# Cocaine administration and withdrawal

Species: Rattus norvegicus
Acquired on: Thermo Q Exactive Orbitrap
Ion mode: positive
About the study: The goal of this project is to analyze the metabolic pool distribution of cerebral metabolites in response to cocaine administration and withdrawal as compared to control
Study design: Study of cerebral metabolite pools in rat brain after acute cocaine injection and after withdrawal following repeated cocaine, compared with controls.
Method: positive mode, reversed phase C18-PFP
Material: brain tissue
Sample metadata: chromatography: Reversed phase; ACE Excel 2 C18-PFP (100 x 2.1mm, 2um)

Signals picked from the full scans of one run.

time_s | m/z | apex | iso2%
339 | 709.3 | 4.2e4 | -
339 | 322.3 | 6.6e4 | -
339 | 327.3 | 5.9e4 | -
339 | 331.3 | 4.1e4 | -
339 | 305.3 | 3.5e4 | -
339 | 323.3 | 2.8e4 | -
339 | 922.5 | 3.6e4 | -
340 | 282.4 | 4.6e4 | -
340 | 734.8 | 8.2e4 | -
340 | 357.2 | 7.0e4 | -
340 | 733.8 | 5.4e4 | -
340 | 846.5 | 4.3e4 | -
340 | 367.4 | 3.1e4 | -
340 | 193.1 | 3.1e4 | -
341 | 337.3 | 8.9e4 | -
341 | 339.3 | 4.9e4 | -
341 | 366.3 | 3.7e4 | -
341 | 615.4 | 2.7e4 | -
341 | 604.6 | 3.6e4 | -
341 | 613.4 | 2.9e4 | -
342 | 616.7 | 3.5e4 | -
342 | 298.2 | 3.0e4 | -
342 | 548.1 | 3.1e4 | -
342 | 707.9 | 3.8e4 | -
343 | 720.7 | 4.0e4 | -
343 | 383.4 | 2.8e4 | -
343 | 389.5 | 2.6e4 | -
344 | 361.1 | 4.3e4 | -
344 | 372.3 | 2.9e4 | -
344 | 381.3 | 4.0e4 | -
344 | 308.2 | 3.8e4 | -
344 | 160.4 | 3.7e4 | -
344 | 368.7 | 2.9e4 | -
344 | 798.1 | 2.6e4 | -
345 | 314.3 | 2.9e4 | -
345 | 300.3 | 6.5e4 | -
345 | 329.4 | 3.0e4 | -
346 | 274.5 | 3.2e4 | -
346 | 268.9 | 2.8e4 | -
346 | 876.5 | 2.7e4 | -
346 | 332.1 | 3.2e4 | -
346 | 282.2 | 3.1e4 | -
348 | 96.2 | 5.9e4 | -
348 | 708.3 | 2.9e4 | -
348 | 375.1 | 2.8e4 | -
348 | 358.2 | 2.7e4 | -
348 | 608.4 | 8.7e4 | -
348 | 191.2 | 6.8e4 | -
348 | 374.4 | 3.9e4 | -
348 | 600.8 | 3.6e4 | -
348 | 598.5 | 3.5e4 | -
348 | 407.5 | 3.1e4 | -
348 | 690.3 | 3.1e4 | -
348 | 647.6 | 2.8e4 | -
348 | 233.2 | 2.7e4 | -
348 | 379.1 | 2.6e4 | -
348 | 581.4 | 2.6e4 | -
349 | 632.4 | 4.7e4 | -
349 | 408.5 | 3.0e4 | -
349 | 416.7 | 4.7e4 | -
349 | 405.7 | 3.6e4 | -
350 | 610.3 | 7.1e4 | -
350 | 815.7 | 6.4e4 | -
350 | 707.7 | 4.6e4 | -
350 | 660.3 | 3.8e4 | -
350 | 923.6 | 3.2e4 | -
350 | 417.4 | 3.2e4 | -
350 | 597.5 | 2.9e4 | -
350 | 596.5 | 2.7e4 | -
350 | 449.6 | 2.6e4 | -
350 | 535.5 | 2.6e4 | -
350 | 721.7 | 2.6e4 | -
350 | 898.5 | 6.1e4 | -
350 | 847.5 | 3.3e4 | -
350 | 593.4 | 3.2e4 | -
350 | 877.7 | 1.0e5 | -
350 | 609.5 | 6.2e4 | -
350 | 621.3 | 5.5e4 | -
350 | 620.5 | 3.2e4 | -
350 | 727.5 | 3.1e4 | -
350 | 643.3 | 2.9e4 | -
350 | 283.3 | 2.6e4 | -
351 | 413.3 | 8.4e4 | -
351 | 401.3 | 6.1e4 | -
351 | 855.6 | 5.8e4 | -
351 | 372.3 | 5.1e4 | -
351 | 642.2 | 3.9e4 | -
351 | 623.3 | 3.7e4 | -
351 | 875.5 | 3.6e4 | -
351 | 592.4 | 3.4e4 | -
351 | 689.5 | 3.3e4 | -
351 | 478.8 | 2.8e4 | -
351 | 742.3 | 2.8e4 | -
351 | 603.4 | 2.6e4 | -
351 | 359.2 | 1.1e5 | -
351 | 740.1 | 8.8e4 | -
351 | 393.4 | 7.0e4 | -
351 | 390.4 | 6.5e4 | -
351 | 373.1 | 4.0e4 | -
351 | 619.7 | 3.3e4 | -
351 | 239.2 | 3.1e4 | -
351 | 205.2 | 3.1e4 | -
351 | 618.8 | 2.9e4 | -
352 | 375.5 | 9.0e4 | -
353 | 95.5 | 2.7e4 | -
354 | 387.5 | 3.9e4 | -
354 | 268.4 | 2.7e4 | -
355 | 104.2 | 8.7e4 | -
355 | 96.0 | 6.9e4 | -
355 | 882.3 | 7.1e4 | 23
356 | 409.7 | 1.1e5 | -
356 | 826.8 | 9.2e4 | -
356 | 864.6 | 3.9e4 | -
356 | 926.7 | 3.3e4 | -
356 | 511.8 | 3.2e4 | -
356 | 495.0 | 9.4e4 | -
356 | 612.3 | 6.7e4 | -
356 | 509.7 | 4.5e4 | -
356 | 905.5 | 4.3e4 | -
356 | 527.7 | 3.9e4 | -
356 | 799.3 | 3.9e4 | -
356 | 160.3 | 3.8e4 | -
356 | 681.1 | 3.5e4 | -
356 | 674.4 | 3.1e4 | -
356 | 429.8 | 3.1e4 | -
356 | 889.0 | 3.0e4 | -
356 | 468.9 | 2.9e4 | -
356 | 467.1 | 2.9e4 | -
356 | 786.5 | 2.7e4 | -
357 | 603.6 | 1.1e5 | -
357 | 409.1 | 1.1e5 | -
357 | 818.8 | 9.1e4 | 26
357 | 484.0 | 8.8e4 | -
357 | 801.6 | 8.2e4 | -
357 | 153.2 | 6.1e4 | -
357 | 935.5 | 5.6e4 | -
357 | 825.8 | 5.4e4 | -
357 | 611.4 | 4.1e4 | -
357 | 800.0 | 3.9e4 | -
357 | 681.7 | 3.9e4 | -
357 | 422.1 | 3.1e4 | -
357 | 831.7 | 3.0e4 | -
357 | 728.3 | 2.7e4 | -
357 | 453.3 | 1.1e5 | -
357 | 439.5 | 9.4e4 | 18
357 | 891.1 | 8.7e4 | 30
357 | 265.0 | 7.7e4 | -
357 | 438.6 | 6.4e4 | -
357 | 819.3 | 5.6e4 | -
357 | 511.1 | 3.8e4 | -
357 | 747.7 | 3.1e4 | -
357 | 834.6 | 2.7e4 | -
357 | 623.2 | 9.0e4 | -
357 | 495.3 | 7.9e4 | -
357 | 459.2 | 4.8e4 | -
357 | 510.1 | 3.8e4 | -
357 | 526.3 | 3.7e4 | -
357 | 483.3 | 2.7e4 | -
358 | 624.3 | 1.1e5 | -
358 | 625.2 | 9.6e4 | -
358 | 528.4 | 8.8e4 | -
358 | 440.0 | 6.9e4 | 25
358 | 413.6 | 6.7e4 | -
358 | 530.5 | 5.1e4 | -
358 | 408.5 | 4.6e4 | -
358 | 468.1 | 4.2e4 | -
358 | 427.3 | 3.9e4 | -
358 | 289.0 | 3.5e4 | -
358 | 482.9 | 3.2e4 | -
358 | 485.3 | 3.1e4 | -
358 | 456.1 | 2.9e4 | -
358 | 509.0 | 2.9e4 | -
358 | 931.4 | 2.7e4 | -
358 | 426.3 | 7.8e4 | -
358 | 625.7 | 6.6e4 | -
358 | 527.2 | 3.1e4 | -
359 | 503.2 | 1.2e5 | -
359 | 505.3 | 7.1e4 | -
359 | 507.3 | 6.1e4 | -
359 | 595.4 | 4.2e4 | -
360 | 757.0 | 6.7e4 | -
360 | 759.0 | 5.0e4 | -
360 | 203.1 | 8.8e4 | -
360 | 200.2 | 7.4e4 | -
360 | 270.9 | 5.8e4 | -
360 | 286.8 | 4.7e4 | -
360 | 230.9 | 4.1e4 | -
360 | 532.3 | 3.7e4 | -
360 | 299.1 | 3.6e4 | -
360 | 315.8 | 3.6e4 | -
360 | 260.2 | 3.2e4 | -
360 | 302.9 | 3.1e4 | -
360 | 245.0 | 3.0e4 | -
360 | 584.9 | 2.9e4 | -
360 | 317.9 | 2.9e4 | -
360 | 647.6 | 2.9e4 | -
360 | 432.9 | 2.8e4 | -
360 | 552.2 | 2.6e4 | -
360 | 318.9 | 2.6e4 | -
361 | 333.8 | 8.0e4 | -
